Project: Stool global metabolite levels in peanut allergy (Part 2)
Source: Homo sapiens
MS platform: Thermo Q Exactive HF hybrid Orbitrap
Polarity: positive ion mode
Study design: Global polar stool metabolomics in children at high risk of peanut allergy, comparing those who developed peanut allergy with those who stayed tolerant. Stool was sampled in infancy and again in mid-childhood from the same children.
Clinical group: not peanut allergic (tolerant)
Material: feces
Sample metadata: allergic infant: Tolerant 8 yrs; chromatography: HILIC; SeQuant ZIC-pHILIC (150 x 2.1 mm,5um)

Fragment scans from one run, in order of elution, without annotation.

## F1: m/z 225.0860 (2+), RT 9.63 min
80.0503 (1)
81.0580 (3)
93.0580 (6)
94.0657 (6)
108.0687 (4)
109.0763 (4)
110.0608 (1)
118.0654 (1)
119.0610 (1)
120.0559 (5)
121.0762 (3)
125.0473 (4)
135.0556 (3)
135.0916 (5)
165.0661 (2)
166.0611 (13)
207.0766 (2)
225.0869 (100)

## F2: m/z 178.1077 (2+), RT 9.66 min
56.0503 (2)
58.0660 (1)
62.0609 (18)
70.0660 (6)
71.0499 (22)
78.5069 (1)
81.9821 (1)
86.3626 (1)
88.0761 (1)
94.0660 (2)
96.0813 (1)
96.2244 (1)
107.8776 (1)
114.0916 (12)
132.1021 (61)
160.0968 (3)
178.1076 (100)
182.0885 (1)

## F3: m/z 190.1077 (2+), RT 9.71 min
58.0659 (8)
59.0738 (4)
60.0816 (18)
67.0551 (2)
84.0812 (4)
85.0291 (12)
85.0653 (2)
85.0849 (3)
87.0447 (9)
96.2269 (1)
112.0759 (2)
126.0913 (2)
127.0952 (9)
130.0864 (21)
131.0341 (4)
144.1016 (1)
172.0967 (7)
190.1073 (100)

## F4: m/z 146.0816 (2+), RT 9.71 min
55.0551 (77)
59.0499 (18)
60.0815 (8)
82.0656 (9)
83.0499 (23)
84.0814 (42)
85.5931 (2)
87.0447 (14)
100.0762 (42)
100.1125 (2)
101.0602 (100)
128.0715 (2)
128.1070 (42)
146.0820 (26)

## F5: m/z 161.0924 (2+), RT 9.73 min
55.0551 (18)
56.0504 (36)
56.0585 (16)
59.0500 (6)
60.0817 (19)
61.0850 (12)
71.0135 (6)
74.0607 (7)
84.0451 (94)
98.0607 (6)
101.0603 (16)
102.0554 (21)
102.0637 (21)
115.0869 (50)
130.0500 (22)
143.0911 (4)
144.0657 (100)
161.0930 (36)

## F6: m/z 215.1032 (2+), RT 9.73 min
61.0293 (1)
74.9618 (1)
80.0503 (1)
81.6749 (1)
81.7753 (1)
82.0658 (1)
84.0816 (3)
85.3211 (1)
97.0767 (1)
110.0478 (2)
123.0557 (2)
124.0630 (5)
125.0712 (15)
149.0711 (2)
169.1163 (3)
179.0818 (2)
197.0925 (7)
215.1027 (100)

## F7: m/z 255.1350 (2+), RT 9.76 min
67.0551 (2)
70.0660 (1)
77.9433 (1)
79.1148 (1)
84.0815 (8)
86.0970 (1)
107.0606 (1)
110.0713 (1)
111.0445 (1)
124.0395 (1)
126.0552 (16)
130.0863 (1)
152.0704 (1)
164.0706 (4)
192.1017 (7)
210.1127 (20)
237.0875 (1)
255.1337 (100)

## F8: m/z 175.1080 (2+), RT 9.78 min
56.0503 (6)
57.0343 (6)
70.0660 (4)
73.0768 (2)
82.0658 (10)
84.0451 (2)
86.0604 (2)
98.0604 (4)
101.0715 (40)
102.0554 (3)
112.0761 (21)
116.0710 (2)
119.0820 (2)
139.0868 (12)
157.0973 (19)
158.0813 (100)
175.1076 (12)

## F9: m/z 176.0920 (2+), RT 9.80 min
55.0551 (14)
58.0660 (8)
69.0344 (7)
70.0659 (7)
76.0763 (5)
84.0816 (6)
87.0447 (34)
90.0554 (8)
98.0607 (10)
101.0602 (13)
112.0761 (57)
112.1122 (5)
130.0864 (31)
140.1070 (20)
158.0812 (15)
158.1168 (10)
159.0849 (21)
176.0918 (100)

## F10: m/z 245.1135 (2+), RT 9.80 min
56.0505 (4)
70.0659 (24)
84.0451 (15)
84.0814 (28)
95.0612 (2)
107.0608 (11)
116.0708 (27)
121.0764 (4)
121.1019 (5)
149.0709 (5)
167.0828 (3)
181.0977 (3)
199.1440 (24)
209.0921 (9)
210.0769 (1)
227.1027 (44)
228.0865 (6)
245.1137 (100)

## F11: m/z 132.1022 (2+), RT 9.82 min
69.0707 (6)
72.0455 (1)
78.8249 (1)
78.8295 (1)
86.0971 (100)
86.1567 (1)
132.1020 (4)

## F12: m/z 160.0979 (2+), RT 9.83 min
55.0551 (76)
58.0661 (5)
59.0500 (20)
60.0816 (85)
83.0498 (20)
96.0812 (3)
101.0602 (100)

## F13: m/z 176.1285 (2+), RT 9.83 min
55.0551 (13)
58.0661 (6)
69.0343 (10)
70.0659 (5)
76.0764 (5)
84.0815 (6)
87.0447 (48)
90.0556 (13)
98.0605 (7)
101.0602 (12)
112.0761 (70)
112.1125 (7)
130.0864 (38)
140.1070 (24)
158.0814 (11)
158.1170 (13)
159.0852 (15)
176.1281 (100)

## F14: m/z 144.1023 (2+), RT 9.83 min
75.4675 (1)
78.7814 (1)
78.8322 (1)
78.9293 (1)
79.0549 (16)
81.0705 (33)
90.1830 (1)
91.0547 (1)
94.4891 (1)
98.0607 (9)
98.0968 (2)
109.0652 (16)
121.7911 (1)
121.8004 (1)
126.0916 (4)
127.0756 (30)
144.1020 (100)
153.0237 (1)

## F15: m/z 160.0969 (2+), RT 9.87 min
55.0551 (66)
58.0663 (4)
59.0500 (15)
60.0817 (90)
83.0499 (17)
101.0602 (100)

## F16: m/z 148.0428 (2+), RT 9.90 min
60.0816 (3)
67.0548 (1)
71.0499 (2)
74.0067 (85)
84.0814 (9)
85.0654 (9)
85.7857 (1)
88.0221 (8)
88.0482 (1)
89.0489 (5)
96.2291 (1)
102.0014 (14)
102.0918 (11)
120.0117 (54)
130.0864 (3)
131.9477 (1)
148.0427 (100)

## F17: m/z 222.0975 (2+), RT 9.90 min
69.0343 (8)
81.0344 (14)
84.0449 (34)
96.0451 (26)
97.0294 (7)
98.0606 (8)
107.8792 (5)
109.0295 (6)
118.0508 (6)
126.0553 (72)
138.0551 (100)
144.0659 (54)
158.0817 (5)
168.0655 (44)
186.0762 (88)
204.0871 (87)
204.1079 (6)
222.0978 (17)

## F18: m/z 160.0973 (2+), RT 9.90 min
55.0551 (86)
58.0659 (5)
59.0500 (19)
60.0816 (93)
83.0498 (23)
101.0602 (100)

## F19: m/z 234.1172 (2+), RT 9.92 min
68.0503 (3)
95.0613 (5)
96.0641 (8)
108.0687 (4)
109.0718 (6)
123.0875 (5)
124.0592 (2)
137.0707 (2)
138.0752 (6)
144.9926 (2)
151.0819 (2)
168.0850 (2)
180.0851 (6)
198.0952 (8)
216.1051 (11)
216.1238 (2)
217.1195 (4)
234.1155 (100)

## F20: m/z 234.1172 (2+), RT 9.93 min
61.0292 (2)
68.0503 (2)
95.0612 (6)
96.0640 (7)
108.0687 (3)
109.0719 (6)
123.0875 (3)
133.0610 (2)
137.0709 (2)
138.0748 (6)
144.9932 (3)
151.0820 (3)
180.0852 (6)
198.0959 (8)
216.1054 (12)
217.0820 (2)
217.1174 (2)
234.1157 (100)

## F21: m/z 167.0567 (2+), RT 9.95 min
56.0504 (22)
57.0537 (27)
74.0244 (100)
75.0276 (65)
75.0644 (2)
76.0264 (5)
76.0306 (18)
78.9785 (2)
82.4781 (2)
86.3668 (2)
94.6404 (2)
102.0557 (7)
103.0589 (18)
111.0813 (6)
121.0843 (4)
139.0752 (9)
150.0302 (24)
167.0567 (40)

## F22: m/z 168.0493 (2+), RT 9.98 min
56.0504 (33)
74.0244 (100)
74.0605 (2)
75.0271 (5)
76.0287 (11)
77.0228 (28)
84.0449 (1)
95.0604 (1)
96.0451 (1)
96.2396 (1)
102.0555 (16)
126.0548 (1)
138.0551 (4)
151.0217 (18)
168.0484 (26)

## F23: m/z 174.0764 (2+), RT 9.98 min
55.0551 (14)
68.0503 (1)
70.0658 (1)
71.0692 (1)
82.0658 (36)
114.0554 (3)
114.0658 (1)
116.0707 (1)
117.0742 (3)
128.0708 (100)
131.7630 (1)
156.1015 (3)
157.0690 (1)
174.0761 (37)

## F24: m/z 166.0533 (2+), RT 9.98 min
56.0504 (31)
65.0063 (1)
74.0244 (100)
74.0607 (2)
75.0271 (26)
102.0554 (18)
149.0268 (18)
166.0533 (27)

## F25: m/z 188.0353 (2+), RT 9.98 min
70.0659 (11)
72.4869 (2)
75.5868 (2)
75.6036 (2)
78.9083 (2)
78.9258 (4)
81.0344 (2)
82.4720 (3)
86.2627 (2)
96.0060 (12)
98.0605 (3)
107.8920 (2)
124.0371 (56)
131.2657 (2)
142.0866 (7)
153.1022 (5)
170.1166 (2)
188.0353 (100)

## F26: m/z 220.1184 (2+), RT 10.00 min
70.0660 (4)
71.0500 (7)
81.0340 (13)
86.0608 (15)
86.3697 (3)
87.0448 (15)
98.0606 (13)
104.0712 (7)
134.0817 (3)
139.0759 (3)
146.0813 (3)
156.1219 (6)
167.0707 (13)
174.1125 (11)
174.1306 (3)
184.0972 (3)
202.1076 (54)
220.1179 (100)

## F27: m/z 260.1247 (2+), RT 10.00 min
55.0551 (3)
56.0503 (2)
70.0658 (2)
83.0498 (6)
84.0814 (20)
90.0555 (7)
122.0604 (4)
129.1025 (5)
132.0769 (17)
138.0553 (2)
147.1131 (4)
196.0963 (2)
212.0906 (3)
214.1066 (5)
224.0916 (2)
242.1019 (3)
243.1701 (4)
260.1243 (100)

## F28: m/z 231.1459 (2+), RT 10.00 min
60.0565 (1)
70.0660 (32)
71.0499 (4)
72.0816 (4)
84.0816 (18)
112.0873 (5)
113.0713 (4)
115.0869 (5)
116.0710 (5)
158.0930 (7)
167.1183 (4)
171.1127 (8)
172.0969 (18)
175.1188 (7)
185.1285 (17)
213.0750 (1)
214.1193 (15)
231.1465 (100)

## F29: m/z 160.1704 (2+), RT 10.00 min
55.0551 (70)
58.0663 (4)
59.0500 (17)
60.0816 (85)
83.0498 (20)
101.0602 (100)

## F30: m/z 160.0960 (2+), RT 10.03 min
55.0551 (76)
58.0660 (5)
59.0500 (18)
60.0816 (91)
83.0499 (23)
101.0602 (100)

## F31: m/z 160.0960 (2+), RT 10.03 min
55.0551 (91)
58.0662 (5)
59.0500 (25)
60.0816 (94)
83.0498 (26)
101.0602 (100)

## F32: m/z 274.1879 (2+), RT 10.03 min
55.0551 (6)
60.0565 (5)
70.0659 (22)
71.0500 (1)
72.0816 (20)
112.0871 (1)
115.0871 (1)
116.0710 (3)
142.0976 (5)
158.0923 (3)
175.1192 (20)
215.1392 (1)
238.0700 (1)
239.1515 (2)
256.1779 (1)
257.1611 (5)
274.1873 (100)

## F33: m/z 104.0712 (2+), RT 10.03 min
58.0660 (100)
70.7050 (1)
71.8879 (1)
71.9043 (1)
75.0628 (1)
78.2025 (1)
78.2254 (1)
78.3717 (1)
81.7737 (1)
81.8804 (1)
81.8884 (1)
85.6462 (1)
86.0608 (2)
87.0446 (1)
104.0711 (7)
107.8853 (1)

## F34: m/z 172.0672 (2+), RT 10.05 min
58.9424 (2)
60.0574 (39)
77.0281 (100)
78.0371 (27)
78.8834 (1)
78.9600 (2)
82.5031 (1)
82.5084 (1)
86.2137 (1)
86.2955 (1)
86.3017 (2)
86.3747 (2)
107.0657 (16)
107.8914 (2)
126.0919 (2)
136.3944 (1)
154.0437 (19)
172.0673 (31)

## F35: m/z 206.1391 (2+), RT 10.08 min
57.0707 (3)
58.0660 (6)
67.0549 (6)
72.0813 (1)
76.0762 (1)
81.0342 (1)
85.0654 (7)
87.0445 (2)
107.8913 (1)
120.0657 (1)
142.0864 (1)
142.1228 (12)
160.0963 (3)
160.1331 (6)
170.0813 (1)
188.0921 (3)
188.1281 (15)
206.1387 (100)

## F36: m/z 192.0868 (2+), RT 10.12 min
56.0503 (6)
60.0817 (12)
69.0344 (9)
82.0658 (21)
84.0451 (29)
85.0289 (3)
86.0259 (3)
87.0445 (12)
100.0762 (9)
110.0603 (3)
116.0712 (3)
128.0709 (33)
132.0659 (8)
146.0604 (8)
146.0811 (100)
156.0657 (38)
174.0754 (15)
192.0873 (77)

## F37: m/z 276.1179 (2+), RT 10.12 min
60.0454 (2)
70.0659 (3)
72.0452 (1)
84.0449 (1)
85.5168 (1)
87.0558 (1)
90.0558 (1)
110.0717 (3)
114.0665 (20)
153.0660 (4)
156.0771 (2)
164.0813 (3)
192.0756 (3)
210.0873 (9)
222.0872 (2)
240.0980 (7)
258.1083 (20)
276.1189 (100)

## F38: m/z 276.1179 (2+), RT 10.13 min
60.0452 (2)
68.0504 (1)
70.0658 (3)
84.0452 (2)
90.0555 (2)
110.0719 (3)
113.0795 (1)
114.0666 (17)
122.0716 (1)
153.0655 (5)
156.0768 (1)
164.0826 (2)
192.0770 (4)
210.0873 (9)
222.0872 (2)
240.0987 (7)
258.1083 (20)
276.1189 (100)

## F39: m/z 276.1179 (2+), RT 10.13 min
56.0504 (1)
60.0453 (1)
70.0661 (2)
84.0451 (2)
90.0558 (1)
110.0720 (4)
114.0665 (18)
152.9244 (1)
153.0660 (4)
156.0774 (2)
164.0822 (2)
192.0769 (4)
210.0876 (9)
222.0874 (2)
230.1151 (1)
240.0982 (8)
258.1085 (21)
276.1189 (100)

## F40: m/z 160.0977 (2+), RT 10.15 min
55.0551 (82)
58.0659 (4)
59.0500 (21)
60.0816 (89)
83.0498 (23)
101.0602 (100)

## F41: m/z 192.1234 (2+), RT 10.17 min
60.0817 (8)
69.0344 (5)
70.0659 (1)
78.9522 (1)
82.0659 (6)
82.4129 (1)
84.0451 (6)
87.0447 (6)
88.0399 (2)
100.0762 (3)
110.0716 (1)
128.0708 (9)
132.0657 (6)
146.0611 (1)
146.0813 (32)
156.0658 (11)
174.0755 (4)
192.1231 (100)

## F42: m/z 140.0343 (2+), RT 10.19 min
94.0292 (5)
112.0396 (71)
122.0239 (2)
140.0343 (100)

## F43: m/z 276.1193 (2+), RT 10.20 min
70.0659 (3)
80.0503 (1)
84.0451 (1)
87.0556 (3)
90.0556 (2)
98.0605 (1)
110.0719 (2)
114.0665 (19)
115.0505 (1)
132.0770 (2)
153.0661 (2)
170.0565 (2)
192.0765 (4)
210.0871 (8)
222.0867 (2)
240.0981 (7)
258.1080 (14)
276.1188 (100)

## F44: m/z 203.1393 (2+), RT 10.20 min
56.0503 (3)
57.0344 (5)
67.0551 (2)
70.0659 (3)
84.0815 (100)
101.1079 (3)
129.1024 (77)
130.0864 (20)
140.1074 (10)
147.1128 (23)
167.1179 (10)
185.1286 (10)
186.1125 (7)
203.1391 (69)

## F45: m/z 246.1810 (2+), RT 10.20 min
55.0551 (16)
56.0505 (4)
71.0612 (9)
72.0816 (72)
84.0815 (85)
87.0561 (7)
90.0556 (26)
101.1077 (5)
129.1024 (63)
130.0865 (27)
132.0770 (37)
140.0822 (6)
147.1129 (99)
184.0725 (7)
186.0873 (22)
228.0988 (13)
228.1705 (13)
246.1812 (100)

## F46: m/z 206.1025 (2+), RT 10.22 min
57.0707 (5)
58.0659 (10)
67.0551 (11)
69.0343 (6)
74.0607 (8)
85.0654 (14)
87.0446 (21)
96.0813 (5)
112.0759 (8)
120.0659 (9)
124.0759 (14)
142.0863 (22)
142.1228 (18)
160.0970 (27)
160.1328 (8)
170.0812 (15)
188.1281 (24)
206.1032 (100)

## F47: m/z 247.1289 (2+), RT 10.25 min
55.0551 (14)
56.0504 (4)
72.0816 (100)
84.0450 (20)
84.0815 (7)
85.0847 (4)
86.0972 (3)
102.0553 (4)
118.0867 (10)
124.0871 (3)
130.1059 (3)
147.1130 (4)
148.0605 (36)
148.1165 (5)
183.1130 (25)
201.1229 (3)
229.1189 (23)
247.1314 (14)

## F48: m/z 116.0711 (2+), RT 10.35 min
70.0659 (100)
72.0452 (2)
98.0606 (1)
116.0709 (29)

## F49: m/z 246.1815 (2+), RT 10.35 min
55.0551 (16)
56.0505 (3)
72.0816 (62)
84.0815 (76)
85.7640 (1)
90.0557 (6)
101.1081 (4)
129.1025 (64)
130.0865 (26)
132.0654 (2)
132.0766 (12)
147.1129 (100)
183.1501 (2)
186.0875 (8)
228.0991 (4)
228.1707 (14)
229.1552 (5)
246.1813 (99)

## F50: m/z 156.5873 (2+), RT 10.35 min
81.6399 (5)
85.3929 (5)
95.0608 (5)
96.0687 (18)
97.0767 (6)
107.8956 (4)
109.0765 (57)
112.5553 (14)
121.0688 (15)
124.0871 (12)
126.1030 (18)
148.0735 (4)
153.0655 (6)
170.0924 (37)
197.1403 (4)
212.1037 (4)
224.1028 (11)
241.1295 (100)

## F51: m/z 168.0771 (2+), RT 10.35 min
56.0504 (3)
68.0503 (3)
74.0244 (9)
77.0229 (1)
80.0502 (1)
81.0454 (1)
86.0377 (1)
95.0610 (100)
124.0872 (8)
151.0223 (1)
153.0676 (1)
168.0770 (91)

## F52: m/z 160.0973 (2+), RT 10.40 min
55.0551 (77)
58.0660 (5)
59.0500 (18)
60.0816 (84)
68.0504 (4)
70.0661 (4)
79.0551 (4)
83.0498 (22)
96.0814 (3)
98.0605 (14)
101.0602 (90)
116.0713 (4)
142.0863 (30)
160.0973 (100)

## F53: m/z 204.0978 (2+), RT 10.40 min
56.0503 (5)
57.0343 (5)
84.0451 (60)
84.0814 (8)
85.0848 (6)
102.0554 (18)
114.0666 (77)
129.1023 (3)
130.0501 (100)
130.1061 (6)
140.0708 (3)
144.0655 (3)
148.0605 (40)
158.0812 (10)
158.1176 (4)
186.0728 (6)
187.0712 (3)
204.0978 (24)

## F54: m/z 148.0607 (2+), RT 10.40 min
56.0504 (43)
74.0067 (5)
74.0608 (9)
75.4542 (4)
78.7715 (4)
84.0449 (27)
84.0813 (16)
85.0655 (27)
86.0981 (3)
99.5707 (4)
102.0555 (100)
102.0918 (19)
112.0763 (5)
130.0499 (9)
130.0867 (13)
131.2581 (4)
148.0606 (9)
153.1027 (4)

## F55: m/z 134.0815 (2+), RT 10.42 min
56.0504 (11)
60.0451 (20)
69.0344 (10)
70.0661 (31)
72.0452 (26)
74.0608 (100)
76.1418 (9)
79.4302 (10)
79.4878 (9)
86.8821 (8)
88.0763 (57)
90.0556 (51)
90.9480 (8)
98.0603 (9)
98.0968 (23)
116.0707 (40)
121.7976 (8)
134.0814 (85)

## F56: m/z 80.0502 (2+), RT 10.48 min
53.0395 (2)
80.0502 (100)

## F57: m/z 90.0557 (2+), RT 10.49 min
66.7785 (7)
69.4227 (7)
72.0816 (100)
72.3353 (7)
72.3921 (8)
72.4218 (7)
75.4550 (9)
75.4784 (7)
75.5030 (7)
75.5641 (8)
78.7598 (7)
78.9002 (8)
78.9057 (9)
86.1408 (7)
86.2482 (8)
90.0557 (87)
107.8766 (7)
107.8855 (7)

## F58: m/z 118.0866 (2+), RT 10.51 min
55.0551 (15)
69.0344 (13)
72.0816 (100)
78.7506 (1)
82.0658 (4)
87.0447 (76)
100.0762 (35)
118.0865 (28)

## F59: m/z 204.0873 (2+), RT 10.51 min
56.0504 (2)
72.0451 (2)
84.0450 (17)
84.0815 (3)
85.0846 (4)
98.0608 (4)
99.0436 (1)
102.0557 (5)
114.0665 (100)
130.0500 (26)
138.0545 (2)
140.0707 (3)
144.0655 (4)
148.0605 (11)
158.0808 (5)
158.1172 (4)
186.0724 (4)
186.0904 (2)

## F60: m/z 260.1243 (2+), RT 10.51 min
55.0551 (3)
56.0503 (3)
81.0341 (2)
83.0500 (5)
84.0815 (72)
86.0607 (8)
90.0556 (9)
114.0554 (8)
122.0715 (2)
129.1025 (32)
130.0864 (37)
132.0770 (26)
136.0868 (2)
147.1129 (53)
218.1502 (2)
242.1116 (2)
242.1505 (3)
260.1236 (100)
